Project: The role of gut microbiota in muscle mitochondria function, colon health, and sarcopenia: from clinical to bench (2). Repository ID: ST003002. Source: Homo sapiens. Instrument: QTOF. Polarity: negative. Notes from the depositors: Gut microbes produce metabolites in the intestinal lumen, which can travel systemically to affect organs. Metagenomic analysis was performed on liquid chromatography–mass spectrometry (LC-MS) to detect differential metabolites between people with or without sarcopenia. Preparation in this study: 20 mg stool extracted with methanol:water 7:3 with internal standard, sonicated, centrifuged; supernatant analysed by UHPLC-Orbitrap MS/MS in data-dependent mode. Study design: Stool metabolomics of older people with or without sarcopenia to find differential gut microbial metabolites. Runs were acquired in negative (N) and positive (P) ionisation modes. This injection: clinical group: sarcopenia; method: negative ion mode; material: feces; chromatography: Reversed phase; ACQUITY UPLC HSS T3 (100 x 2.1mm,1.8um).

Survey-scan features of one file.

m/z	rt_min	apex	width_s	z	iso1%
259.816	4.90	1.1e3	15	-	-
199.134	4.90	6.3e2	4	-	-
364.140	4.90	4.1e2	2	-	-
78.959	4.90	4.1e2	41	-	-
281.103	4.90	3.8e2	2	-	-
143.865	4.91	1.1e3	17	-	-
243.899	4.91	5.1e2	13	-	-
223.840	4.91	5.0e2	14	-	-
301.144	4.91	4.0e2	3	-	-
209.949	4.92	9.0e2	15	-	-
224.826	4.92	4.7e2	11	-	-
502.254	4.92	1.3e3	3	1	35
297.133	4.92	1.0e3	3	-	-
201.834	4.92	5.9e2	15	-	-
217.850	4.92	3.6e2	7	-	-
565.249	4.92	3.5e2	3	-	-
351.190	4.92	3.4e2	4	-	-
138.020	4.93	1.0e3	14	-	-
349.176	4.93	9.4e2	6	-	-
391.177	4.93	5.7e2	5	-	-
125.874	4.93	3.3e2	14	-	-
177.845	4.93	3.1e2	8	-	-
367.175	4.94	1.0e3	2	-	-
387.166	4.94	3.5e2	3	-	-
406.113	4.95	1.2e3	3	-	-
483.259	4.95	7.4e2	4	-	-
343.118	4.95	6.4e2	3	-	-
389.163	4.95	3.1e2	6	-	-
627.337	4.95	3.0e2	5	-	-
243.896	4.95	2.7e2	5	-	-
253.050	4.96	1.2e3	3	-	-
528.279	4.96	5.7e2	3	-	-
407.279	4.96	4.1e2	2	-	-
528.045	4.96	4.1e2	2	-	-
237.115	4.96	3.2e2	4	-	-
465.284	4.97	1.1e3	3	-	-
526.048	4.97	4.6e2	6	-	-
642.103	4.97	4.4e2	2	-	-
403.181	4.97	4.4e2	2	-	-
256.821	4.97	3.4e2	10	-	-
686.339	4.97	3.0e2	3	-	-
486.223	4.97	4.1e2	11	-	-
488.237	4.97	3.4e2	2	-	-
272.091	4.97	3.2e2	2	-	-
202.116	4.98	1.2e3	6	-	-
139.113	4.98	7.0e2	5	-	-
325.977	4.98	6.0e2	5	-	-
269.175	4.98	5.1e2	2	-	-
1036.992	4.98	3.4e2	22	-	-
217.850	4.98	3.3e2	3	-	-
155.108	4.98	2.8e2	3	-	-
302.055	4.98	2.7e2	4	-	-
519.253	4.99	8.6e2	3	-	-
579.245	4.99	8.4e2	3	-	-
319.191	4.99	7.9e2	3	-	-
414.168	4.99	6.0e2	10	-	-
385.168	4.99	5.0e2	4	-	-
341.196	4.99	3.0e2	4	-	-
538.227	5.00	9.2e2	4	1	56
197.903	5.00	4.1e2	14	-	-
511.208	5.00	3.9e2	3	-	-
247.155	5.00	2.8e2	5	-	-
359.207	5.01	3.2e2	4	-	-
164.837	5.02	1.2e3	15	-	-
226.027	5.02	1.1e3	3	-	-
391.870	5.02	6.5e2	3	-	-
575.215	5.02	4.8e2	2	-	-
241.014	5.02	3.3e2	2	-	-
160.810	5.02	2.5e2	2	-	-
513.224	5.02	1.3e3	3	1	34
272.020	5.02	1.0e3	4	-	-
363.947	5.02	4.9e2	11	-	-
183.102	5.03	1.0e3	3	-	-
223.095	5.03	6.1e2	5	-	-
361.954	5.03	4.2e2	4	-	-
327.974	5.03	3.9e2	4	-	-
981.016	5.03	2.8e2	4	-	-
273.170	5.04	6.6e2	3	-	-
589.300	5.04	3.8e2	5	-	-
257.139	5.04	3.2e2	4	-	-
113.989	5.05	3.8e2	3	-	-
615.179	5.06	3.4e2	3	-	-
599.212	5.07	8.4e2	4	-	-
537.221	5.07	6.9e2	4	-	-
580.204	5.07	1.3e3	4	-	-
579.189	5.07	1.2e3	3	-	-
175.076	5.07	5.8e2	3	-	-
238.072	5.07	5.5e2	4	-	-
387.179	5.07	5.3e2	2	-	-
1073.602	5.07	5.1e2	2	1	81
539.219	5.07	3.4e2	2	-	-
638.108	5.08	4.3e2	2	-	-
215.069	5.08	3.9e2	3	-	-
355.925	5.09	7.1e2	3	-	-
353.927	5.10	7.3e2	3	-	-
277.107	5.11	1.0e3	3	-	-
333.171	5.11	5.3e2	3	-	-
505.255	5.12	8.7e2	3	-	-
353.196	5.12	6.0e2	3	-	-
345.228	5.12	3.2e2	8	-	-
349.084	5.12	1.2e3	4	-	-
358.092	5.12	1.1e3	4	-	-
359.169	5.12	6.7e2	3	-	-
463.207	5.12	5.9e2	8	-	-
475.946	5.12	5.3e2	3	-	-
351.082	5.12	5.1e2	4	-	-
448.253	5.12	4.3e2	2	-	-
502.218	5.12	3.5e2	3	-	-
439.968	5.12	3.2e2	2	-	-
528.242	5.12	2.8e2	2	-	-
437.972	5.13	6.2e2	3	-	-
427.099	5.13	5.7e2	2	-	-
473.948	5.13	4.9e2	3	-	-
467.264	5.14	9.2e2	3	-	-
253.827	5.14	3.0e2	4	-	-
194.955	5.14	2.7e2	3	-	-
486.124	5.15	1.2e3	3	1	29
304.077	5.15	1.1e3	3	-	-
563.251	5.16	5.0e2	2	-	-
125.874	5.16	4.1e2	13	-	-
626.126	5.16	5.2e2	2	-	-
425.266	5.16	4.6e2	3	-	-
628.122	5.16	4.3e2	2	-	-
452.286	5.17	7.4e2	3	-	-
389.291	5.17	3.9e2	2	-	-
254.948	5.17	2.7e2	4	-	-
197.765	5.18	4.4e2	3	-	-
395.199	5.18	2.8e2	6	-	-
115.077	5.19	1.0e3	3	-	-
317.150	5.19	3.8e2	7	-	-
514.892	5.19	3.2e2	4	-	-
415.178	5.19	2.7e2	2	-	-
213.092	5.20	8.8e2	3	-	-
657.346	5.20	4.9e2	3	-	-
193.816	5.21	4.7e2	113	-	-
166.865	5.21	3.3e2	13	-	-
271.155	5.21	1.2e3	3	-	-
195.933	5.21	6.2e2	14	-	-
220.846	5.21	5.3e2	13	-	-
241.144	5.21	3.4e2	16	-	-
297.983	5.22	5.2e2	13	-	-
217.850	5.22	3.8e2	13	-	-
170.885	5.22	3.7e2	7	-	-
168.030	5.23	5.9e2	11	-	-
385.170	5.23	3.9e2	6	-	-
143.865	5.24	1.0e3	15	-	-
513.224	5.24	1.0e3	3	-	-
165.019	5.24	4.5e2	2	-	-
499.233	5.24	3.1e2	2	-	-
119.037	5.24	2.9e2	5	-	-
575.216	5.25	5.4e2	2	-	-
213.113	5.25	4.9e2	14	-	-
515.225	5.25	4.0e2	2	-	-
179.841	5.26	3.8e2	12	-	-
465.249	5.26	3.7e2	4	-	-
486.223	5.26	3.5e2	3	-	-
605.296	5.26	4.9e2	7	-	-
431.180	5.26	4.8e2	2	-	-
509.310	5.26	4.7e2	2	-	-
243.898	5.26	4.6e2	14	-	-
210.950	5.26	3.9e2	5	-	-
275.140	5.26	3.8e2	3	-	-
659.327	5.27	4.2e2	15	-	-
981.015	5.27	3.0e2	6	-	-
675.326	5.27	2.8e2	4	-	-
197.903	5.28	4.7e2	13	-	-
256.822	5.28	4.0e2	11	-	-
211.946	5.28	2.9e2	4	-	-
177.845	5.29	3.7e2	13	-	-
253.828	5.29	2.8e2	4	-	-
373.186	5.30	8.1e2	4	-	-
307.072	5.30	6.1e2	2	-	-
158.847	5.30	4.2e2	13	-	-
258.819	5.30	4.0e2	12	-	-
407.137	5.31	5.5e2	2	-	-
243.160	5.31	3.6e2	20	-	-
127.077	5.31	1.3e3	3	-	-
197.079	5.31	1.2e3	3	-	-
273.065	5.31	1.2e3	3	-	-
276.040	5.31	7.3e2	2	-	-
222.831	5.31	5.1e2	26	-	-
198.907	5.31	3.6e2	14	-	-
415.177	5.31	3.5e2	4	-	-
467.264	5.32	9.3e2	3	-	-
447.296	5.32	6.3e2	3	-	-
289.191	5.32	4.6e2	2	-	-
514.891	5.32	3.2e2	3	-	-
215.129	5.32	3.0e2	13	-	-
421.258	5.33	7.6e2	3	-	-
431.181	5.33	4.3e2	2	-	-
674.328	5.33	3.2e2	2	-	-
385.221	5.33	2.5e2	3	-	-
231.063	5.34	1.1e3	3	-	-
234.038	5.34	6.9e2	3	-	-
307.050	5.34	6.8e2	3	-	-
310.024	5.34	4.6e2	3	-	-
530.260	5.34	3.7e2	2	-	-
673.342	5.34	3.3e2	3	-	-
311.899	5.34	3.1e2	2	-	-
642.101	5.36	1.2e3	3	-	-
